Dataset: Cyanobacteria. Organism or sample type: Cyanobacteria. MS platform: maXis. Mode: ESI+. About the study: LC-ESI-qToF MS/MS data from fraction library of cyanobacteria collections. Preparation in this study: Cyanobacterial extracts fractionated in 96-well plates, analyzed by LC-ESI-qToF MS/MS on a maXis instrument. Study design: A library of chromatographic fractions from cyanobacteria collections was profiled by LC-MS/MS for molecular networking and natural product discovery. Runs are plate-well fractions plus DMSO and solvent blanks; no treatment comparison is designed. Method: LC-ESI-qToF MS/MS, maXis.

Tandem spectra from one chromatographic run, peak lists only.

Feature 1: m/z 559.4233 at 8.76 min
strong (>30%): 559.4297
medium (5-30%): 532.9941 527.8565 439.2368 397.8218 395.2263 388.2628 356.9028 354.9056 353.6770 307.1971 306.2129 302.2113 301.2117 295.1923 288.9104 278.1826 276.1484 235.1245 226.9489 221.1466 151.8149

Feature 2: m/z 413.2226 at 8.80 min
strong (>30%): 413.2256
weak (<5%): 411.3126 381.2531 375.2716 373.2502 371.1651 369.2035 368.7219 367.2293 366.1935 333.2379 327.9225 301.2151 293.2820 288.2835 287.1595 287.0954 217.1906 175.9863 148.1038 143.0356 101.0253

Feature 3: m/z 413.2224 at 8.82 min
strong (>30%): 413.2248
medium (5-30%): 411.3433 411.2486 397.2949 397.2599 390.1597 375.3390 370.4357 347.2440 345.2667 343.2138 340.7812 336.1974 313.1909 302.2220 301.2082 297.2244 295.1923 156.1389 151.1465 145.0968 135.0441

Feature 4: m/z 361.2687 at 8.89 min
strong (>30%): 361.2733
medium (5-30%): 359.2252 342.1536 327.1633 265.2375 226.9401 202.8683 197.1637 178.9877 161.0636 158.9642 118.1252
weak (<5%): 359.1411

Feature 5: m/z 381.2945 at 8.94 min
strong (>30%): 381.2963
medium (5-30%): 379.2855 366.3837 352.6831 351.3875 351.2532 340.2599 339.1801 315.2228 314.8401 313.2033 297.1983 264.1719 249.1480 243.0264 226.9465 217.1906 158.9615 158.9238 157.1676 118.9765 109.1137

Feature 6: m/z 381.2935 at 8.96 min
strong (>30%): 381.2984
medium (5-30%): 376.0724 368.3441 357.1976 341.2043 338.3615 338.1785 331.2288 328.9039 315.2263 315.1772 313.2064 307.2748 303.2868 288.6996 287.2336 277.2383 275.9542 226.9497 149.1278 110.1056 109.1055

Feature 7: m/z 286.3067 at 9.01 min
strong (>30%): 286.3090
medium (5-30%): 284.2935 268.2888 240.1250 223.0420 217.1171 160.8814 151.1464 123.1142
weak (<5%): 284.3309 284.2531 284.1491 271.2566 269.1402 213.1127 209.1485 192.1821 167.1377 142.1301 114.9327 97.1017

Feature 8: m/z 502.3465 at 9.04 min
strong (>30%): 502.3511
medium (5-30%): 499.7893 499.3650 481.3269 468.8095 467.2811 455.2078 433.2845 419.1861 418.9905 408.2777 388.8533 362.9288 358.1604 339.9590 320.8548 243.0698 239.1332 226.9553 223.1164 188.1047 153.1298

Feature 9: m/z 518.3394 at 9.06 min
strong (>30%): 518.3427
medium (5-30%): 516.3624 516.3242 500.3370 405.8490 353.1094 349.2720 317.2814 277.0830 276.0863 270.3204 253.0529 237.1098 232.0504 222.0715 221.0661 190.0531 149.0427 148.0369 147.0813 142.0734 128.8590

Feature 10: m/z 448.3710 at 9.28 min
strong (>30%): 448.3761
medium (5-30%): 438.2202 431.3689 430.3686 381.2954 320.2558 309.2298 307.2436 306.2400 294.2413 289.2029 277.2326 276.2282 259.7493 256.2206 248.2000 235.1932 193.1416 164.1062 150.1249 141.0419 122.0588

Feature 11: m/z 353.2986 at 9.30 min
strong (>30%): 353.3023
medium (5-30%): 351.2751 351.2080 350.9880 331.3055 321.6748 315.2274 313.2910 295.2001 288.9220 263.8385 226.9492 216.9228 174.0564 149.0327 148.0117 145.0871
weak (<5%): 348.2791 280.1978 279.2325 194.2317 137.1427

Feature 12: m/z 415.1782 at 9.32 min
strong (>30%): 335.2579 313.2732 307.2237
medium (5-30%): 415.1815 413.2809 399.3243 392.7031 372.2764 367.3207 351.1896 336.2609 319.2223 308.2269 271.2272 254.2195 218.2035 184.1788 143.1022 125.0917 109.1075 109.0638 95.0878

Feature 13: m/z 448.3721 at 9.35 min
strong (>30%): 448.3740 319.2401 318.2378
medium (5-30%): 446.3529 446.2791 430.3662 429.8857 417.3611 382.8307 381.3021 370.8135 320.2555 317.2318 306.2380 304.1106 292.2337 279.2285 276.2239 168.9196 158.9616 126.0389 83.9053

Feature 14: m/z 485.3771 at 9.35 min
strong (>30%): 485.3791
medium (5-30%): 483.5628 483.5103 482.5495 482.5143 440.0245 437.0200 386.2588 386.1905 385.2877 372.1636 354.1331 353.2386 336.2363 335.2545 307.2227 239.1538 236.2483 196.0910 185.1326 111.1180 107.0815

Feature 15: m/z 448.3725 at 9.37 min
strong (>30%): 448.3728 416.3493 318.2404
medium (5-30%): 445.9009 430.3716 417.3536 417.3003 381.2946 342.6747 320.2480 319.2445 317.2319 292.2152 275.2378 275.1866 248.1949 235.1334 208.9896 166.0842 158.1090 157.1022 142.1235

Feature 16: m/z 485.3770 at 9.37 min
strong (>30%): 485.3795
medium (5-30%): 483.3675 482.5697 482.5314 482.4479 465.3543 443.2787 421.3264 417.1806 416.2076 377.2138 371.2086 352.8948 352.7902 350.8828 335.2520 288.9181 279.1921 226.9426 207.1010 190.8982

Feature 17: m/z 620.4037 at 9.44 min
strong (>30%): 620.4110
medium (5-30%): 618.4394 617.9285 617.5085 617.4367 613.3026 613.0562 603.2658 584.3543 555.4257 544.0273 482.8517 415.1256 341.2370 328.8673 283.2577 264.1330 253.2861 236.9380 226.9494 216.9237 158.9639

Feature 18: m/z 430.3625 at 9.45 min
strong (>30%): 430.3633 226.9503
medium (5-30%): 428.7691 413.2254 410.3542 402.3195 395.3230 389.2750 387.1891 359.2262 333.1678 331.1839 328.2679 311.2942 294.9502 243.1437 227.9530 221.1140 163.0033 158.9632 146.9578

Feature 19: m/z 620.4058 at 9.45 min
strong (>30%): 620.4062
medium (5-30%): 618.4164 617.9142 617.4168 617.1216 609.4191 603.4094 600.0235 575.3158 489.2913 469.9509 435.2006 396.9649 375.3035 336.7560 332.9500 282.9089 247.0379 226.9639 177.1017 158.9611 123.0721

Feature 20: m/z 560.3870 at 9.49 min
strong (>30%): 560.3911
medium (5-30%): 558.5513
weak (<5%): 524.5331 524.2734 492.8718 487.0312 449.2525 413.3952 411.2859 387.2438 349.3118 326.1979 322.7352 307.1516 294.9604 269.9467 267.1942 247.0285 223.1545 222.1449 220.9352 169.1373

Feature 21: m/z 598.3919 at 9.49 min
strong (>30%): 598.3986
medium (5-30%): 596.4799 596.4162 596.3779 595.9133 562.3635 541.2957 515.0961 466.8843 465.8872 458.8611 362.9291 350.2795 337.7346 334.2693 317.2107 312.3772 283.2604 264.1291 262.9274 235.1275 177.1096

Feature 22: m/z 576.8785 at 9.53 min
strong (>30%): 576.8846
medium (5-30%): 574.4484 573.9033 573.4445 573.4094 553.4285 507.8640 451.1654 438.3572 436.3305 419.2096 417.7238 393.8310 371.1554 336.0983 276.1252 238.9112 226.9527 222.0353 203.0943 158.9636 133.0854

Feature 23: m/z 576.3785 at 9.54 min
strong (>30%): 576.3851
medium (5-30%): 574.4121 574.3414 574.2487 573.3893 565.3913 288.9223
weak (<5%): 573.3343 512.6744 507.1326 502.3055 477.3791 466.6829 447.1720 440.8654 439.2407 411.3712 389.1028 320.1704 294.8685 232.1227 226.9582

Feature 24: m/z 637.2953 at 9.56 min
strong (>30%): 637.3005
medium (5-30%): 635.3739 620.2878 619.2847 573.2593 561.2677 560.2792 559.2721 545.2493 544.2820 503.1352 474.2405 448.8524 431.9069 430.9123 422.2427 362.9257 298.1683 263.1235 226.9545 158.9612 90.9754

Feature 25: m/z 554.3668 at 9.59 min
strong (>30%): 554.3716
medium (5-30%): 552.3887 551.3193 543.3975 430.9165 226.9581
weak (<5%): 552.2988 550.7031 543.8882 513.3414 481.2608 469.7487 424.8944 418.2408 365.2097 336.2628 292.1819 188.1073 177.1125 158.9612 117.0916 63.0091

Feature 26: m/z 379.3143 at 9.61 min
strong (>30%): 379.3158
medium (5-30%): 377.3066 377.2274 377.1605 376.3107 374.0211 366.1504 358.3557 357.2002 351.9691 343.2171 341.2439 332.8268 315.2294 310.9091 268.8528 266.2520 247.0976 211.0925 151.0852 149.0181 107.9629

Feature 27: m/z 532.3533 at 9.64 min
strong (>30%): 532.3579
medium (5-30%): 530.3886 529.8934 529.3661 529.3118 521.8711 517.4252 497.4734 468.8863 465.2156 464.0683 463.9140 460.2010 395.7252 395.2194 362.9170 249.1413 226.9501 199.0958 196.1333 188.1017 176.9139

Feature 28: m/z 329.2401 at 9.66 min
strong (>30%): 329.2415
medium (5-30%): 288.0608 286.2801 285.2782 268.2726 229.0861 109.1013
weak (<5%): 327.3700 327.2997 308.8954 291.1935 290.2472 289.1122 282.0201 278.0075 267.2705 263.1204 239.2381 236.1119 187.1154 181.1505 138.1351

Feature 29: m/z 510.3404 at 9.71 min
strong (>30%): 510.3435
medium (5-30%): 508.5829 400.2671 179.1071 177.1066
weak (<5%): 508.3438 505.4593 499.8531 499.3600 397.2351 380.2510 373.2136 371.1726 360.6613 333.2337 314.7386 305.2022 304.8963 272.1980 232.1258 226.9499 158.9688

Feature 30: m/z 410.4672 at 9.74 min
strong (>30%): 410.4697 408.3217 395.3335 389.7389 371.1541 359.2451 342.2593 341.2488 327.1875 305.1500 299.2759 298.3437 282.2502 279.2260 221.1823 216.1797 109.0991
medium (5-30%): 323.2229

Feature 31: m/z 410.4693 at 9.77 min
strong (>30%): 410.4702 258.1645 197.8961 105.0673
medium (5-30%): 408.3749 408.2455 371.1615 349.2420 348.2349 342.8675 332.1052 323.2303 304.1986 285.2540 272.9736 255.2789 251.1970 236.2095 231.2022 173.0944 151.1514 134.9979

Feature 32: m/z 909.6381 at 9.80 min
strong (>30%): 770.8513 702.8751 566.8868 362.9266 346.0289 226.9511 174.9346 143.9080
medium (5-30%): 840.5005 832.2592 726.4556 493.1294 430.8369 417.0863 415.3812 374.8842 359.9175 294.9371 285.0759 281.8962 220.9340 158.9609

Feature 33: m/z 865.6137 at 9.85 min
strong (>30%): 865.6166
medium (5-30%): 862.6742 796.7728 728.7812 680.1509 660.7975 633.2474 592.8285 563.2936 522.8391 442.8651 413.2691 397.2464 389.8759 320.8591 315.1301 305.1669 252.8792 243.1002 226.9483 184.8858 184.0217

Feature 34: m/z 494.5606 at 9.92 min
strong (>30%): 494.5671
medium (5-30%): 492.7629 492.6702 492.4008 478.4343 453.7698 448.1578 430.9117 416.1888 385.2425 381.2571 362.9276 352.9037 338.2038 329.2502 297.2452 288.9184 277.1321 243.8430 226.9512 222.0803 169.8735

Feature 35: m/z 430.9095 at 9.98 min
strong (>30%): 226.9517
medium (5-30%): 429.2961 429.2372 428.3567 428.3021 411.3920 362.9277 354.8124 341.2368 327.2992 326.2991 315.2614 312.2968 311.2879 294.9533 244.0634 241.1931 208.0965 184.8896 182.9304 158.9634 109.1056

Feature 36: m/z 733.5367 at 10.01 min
strong (>30%): 733.5468
medium (5-30%): 731.4340 724.7181 660.7984 660.1949 659.4384 578.4662 519.9997 465.2008 451.3983 431.0017 430.9153 371.1634 345.2404 344.2687 311.9276 263.1278 237.2199 231.1111 226.9521 208.1279 158.9653

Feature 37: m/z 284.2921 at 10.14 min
strong (>30%): 284.2963
medium (5-30%): 269.1920 263.8948 240.2325 224.1277 219.1741 182.8655 111.1182
weak (<5%): 282.2752 282.2309 281.1777 268.3011 251.2374 247.2350 233.8933 229.0522 181.1607 173.0259 171.1333 171.1021 121.0625

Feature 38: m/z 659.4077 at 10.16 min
strong (>30%): 659.4125 447.2713
medium (5-30%): 657.3895 656.8751 655.4988 531.3967 524.8259 456.8340 448.2752 419.2342 345.2254 252.8736 235.1315 226.9524 205.1129 184.8855 180.1203 176.9721
weak (<5%): 657.2730 279.2191 250.1127 234.1735

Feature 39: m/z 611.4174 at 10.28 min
strong (>30%): 611.4201
medium (5-30%): 609.9153 609.4351 609.3531 593.8827 549.5635 545.1546 476.9046 471.8423 465.0801 457.1108 405.2746 404.9157 362.9395 330.2538 324.2170 314.2899 282.3148 243.1747 229.1306 226.9538 200.9588

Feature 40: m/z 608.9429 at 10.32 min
strong (>30%): 606.6618 606.6116 605.8974 578.3654 573.8279 551.3381 508.5641 494.3491 472.9066 397.1238 378.8318 363.2127 362.1667 336.9089 335.2198 297.2480 282.3036 249.0785 226.9527 200.9523 158.9662 133.0900

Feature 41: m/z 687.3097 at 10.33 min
strong (>30%): 687.3156
medium (5-30%): 685.5120 685.4354 683.4328 683.3359 657.2955 656.2994 655.2803 600.2963 599.2573 559.2767 557.2477 556.2463 542.2228 541.2150 538.2335 509.4750 502.8758 311.8393 297.1552 226.9450 90.9885

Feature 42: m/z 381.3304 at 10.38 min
strong (>30%): 381.3313
medium (5-30%): 375.2650 364.7159 243.9407
weak (<5%): 379.3058 379.2495 379.2063 378.3708 360.7175 317.1612 244.9281 226.9477 189.1620 182.8036 175.9516 174.9315 158.9661 145.0175 141.1210 137.1472 108.9493 107.9670

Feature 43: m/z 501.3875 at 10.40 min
strong (>30%): 501.3890 226.9507
medium (5-30%): 499.3734 499.3647 494.7737 430.9028 390.8787 388.8476 362.9298 358.7173 294.9342 275.1342 219.0769 185.8974 184.8880 158.9630
weak (<5%): 499.4265 457.1663 363.9297 318.8611 289.2162 146.9989

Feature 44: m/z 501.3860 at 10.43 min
strong (>30%): 501.3917 226.9517
medium (5-30%): 499.3633 430.9147 362.9245 308.8947 294.9371 289.1403 227.9563 158.9621 90.9753
weak (<5%): 467.7752 464.1926 458.3416 321.2643 276.2610 263.1536 252.8781 230.2768 220.0768 196.9842 156.1461

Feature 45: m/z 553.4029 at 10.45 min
strong (>30%): 553.4069
medium (5-30%): 551.6362 551.4341 551.3915 551.3166 550.6336 549.8391 547.3361 511.3131 501.3065 465.5396 451.0133 424.2608 389.7190 368.2208 319.1881 311.2950 289.1757 253.9860 222.1213 184.8840 146.1147

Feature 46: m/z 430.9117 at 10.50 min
strong (>30%): 226.9501
medium (5-30%): 429.3186 428.3017 428.1875 393.3116 391.0078 364.2024 362.9286 320.8677 294.9348 252.8704 228.9602 227.9582 227.1254 189.1261 184.8929 158.9621 142.1652 133.1012

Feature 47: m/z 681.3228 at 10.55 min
strong (>30%): 681.3278 593.2742
medium (5-30%): 679.4767 679.4297 677.4828 650.3025 649.3077 594.2787 594.2078 576.2590 575.2629 551.2966 550.2915 549.2844 503.2468 480.2451 465.2256 463.2710 410.8422 342.2148 226.9489 181.0349

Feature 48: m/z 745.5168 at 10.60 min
strong (>30%): 745.5221 503.2957 226.9515
medium (5-30%): 743.8230 727.4982 709.3857 531.3223 517.3104 502.2536 448.3229 430.9142 408.2143 403.2519 387.2471 362.9247 359.2144 316.1958 285.1347 269.1329 243.1758 212.1122 198.0854

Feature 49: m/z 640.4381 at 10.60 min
strong (>30%): 640.4427
medium (5-30%): 638.4648 637.3715 620.3517 619.6234 611.4180 602.8518 581.2043 573.4297 537.5822 510.5605 507.1461 476.2204 411.3080 375.9184 371.1663 359.1900 331.2397 305.1583 280.1222 272.1890 200.9484

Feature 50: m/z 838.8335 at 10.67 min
strong (>30%): 566.8927 226.9519
medium (5-30%): 797.0348 785.8661 770.8429 703.8651 702.8568 634.8839 557.8153 515.8066 430.9566 430.9173 389.2169 294.9461 256.9540 243.0945 227.9556 217.0794 178.0992 158.9640 132.9892 51.0339

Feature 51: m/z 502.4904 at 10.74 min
strong (>30%): 502.4972
medium (5-30%): 500.5248 500.3570 459.3307 439.1674 391.2421 388.8536 387.9622 362.9276 358.1985 327.0731 321.8612 320.8665 226.9541 216.9123 211.1034 208.1018 207.0989 203.1032 184.8885 158.9629 130.1363

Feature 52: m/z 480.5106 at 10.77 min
strong (>30%): 480.5167
medium (5-30%): 454.9584 441.2960 419.2196 413.2313 411.2030 409.7355 409.0269 346.7926 321.8610 284.2975 270.3208 270.0853 256.2676 233.9857 226.9542 199.1779 197.0604 148.9943
weak (<5%): 320.8626 274.9472 228.2679

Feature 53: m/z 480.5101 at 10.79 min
strong (>30%): 480.5153
medium (5-30%): 478.7458 478.4941 444.2988 368.7793 332.2975 322.8112 314.8661 312.8847 284.3024 279.0701 257.2771 256.2695 252.8714 242.2886 229.2697 228.2674 228.2297 221.1116 218.1272 212.9444 102.0942

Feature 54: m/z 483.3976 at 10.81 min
strong (>30%): 483.4041
medium (5-30%): 481.5515 481.5164 481.2634 480.5139 441.2979 256.2737 209.1261 169.9803 167.0817 128.9564
weak (<5%): 481.3020 479.4352 467.1748 442.3808 428.9608 351.0494 299.2082 294.9345 256.3019 158.9669 145.9639

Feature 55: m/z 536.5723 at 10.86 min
strong (>30%): 536.5774
medium (5-30%): 534.8393 534.5648 496.3475 494.5226 493.0011 468.2884 454.7029 451.7977 436.4771 433.3314 340.3738 336.9193 285.2992 278.2994 276.9267 275.9308 265.9648 226.9502 223.8185 193.0910 156.1414

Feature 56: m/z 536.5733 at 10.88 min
strong (>30%): 536.5751
medium (5-30%): 534.8383 534.5651 534.3322 533.8408 533.5321 533.3692 533.3375 532.8704 504.2963 454.7784 446.5365 417.7362 363.9413 336.9301 309.2760 268.9669 251.1966 226.9523 226.2541 200.8686 177.8866

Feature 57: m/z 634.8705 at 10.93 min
strong (>30%): 430.9126 362.9270 226.9528 158.9633
medium (5-30%): 632.1094 631.4358 561.4371 536.6001 498.8947 480.8830 453.3174 431.9286 431.0281 393.1934 311.3010 302.1793 301.2287 242.9184 171.1368 163.1134 160.9880 156.9834

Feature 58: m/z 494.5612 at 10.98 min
strong (>30%): 494.5663
weak (<5%): 451.7834 357.1440 294.9460 271.3195 270.3134 242.2854 226.9525 158.9661

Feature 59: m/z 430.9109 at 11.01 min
strong (>30%): 226.9503 158.9626
medium (5-30%): 429.3213 429.1774 428.2321 362.9246 360.2115 320.8620 312.3001 294.9365 282.9225 254.9766 253.2256 227.9538 221.1201 184.8864 86.0555
weak (<5%): 428.3143 389.2714 363.9223

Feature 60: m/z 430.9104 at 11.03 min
strong (>30%): 226.9523
medium (5-30%): 429.3167 428.3048 428.2307 412.3775 401.2118 388.8640 362.9283 320.8621 311.2930 264.1494 252.8779 227.9546 184.8906 158.9639 142.1232 129.0714 90.9736

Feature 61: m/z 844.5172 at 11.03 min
strong (>30%): 844.5280 226.9543
medium (5-30%): 841.5919 833.0638 742.4029 695.8589 582.7733 573.1763 559.4573 519.0345 460.9195 452.5415 444.8612 433.2495 430.9172 362.9272 301.2074 243.9426 224.1492 222.1189 163.1512 158.9667

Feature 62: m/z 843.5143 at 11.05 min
strong (>30%): 843.5245
medium (5-30%): 703.8492 675.9096 642.3109 635.8967 572.9528 540.8970 433.2571 430.9130 362.9301 226.9488 158.9635
weak (<5%): 840.5684 772.5005 643.1068 636.9359 634.8753 430.8499 385.1809 232.1930 174.1513 136.1172

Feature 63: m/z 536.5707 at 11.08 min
strong (>30%): 536.5739
medium (5-30%): 534.4117 534.3412 533.8584 533.4355 533.3160 506.5555 506.3137 499.3768 490.5380 430.4067 404.9384 379.8083 371.1593 284.3367 284.2956 227.1979 226.9534 209.0849 182.8871 170.0911 150.1741
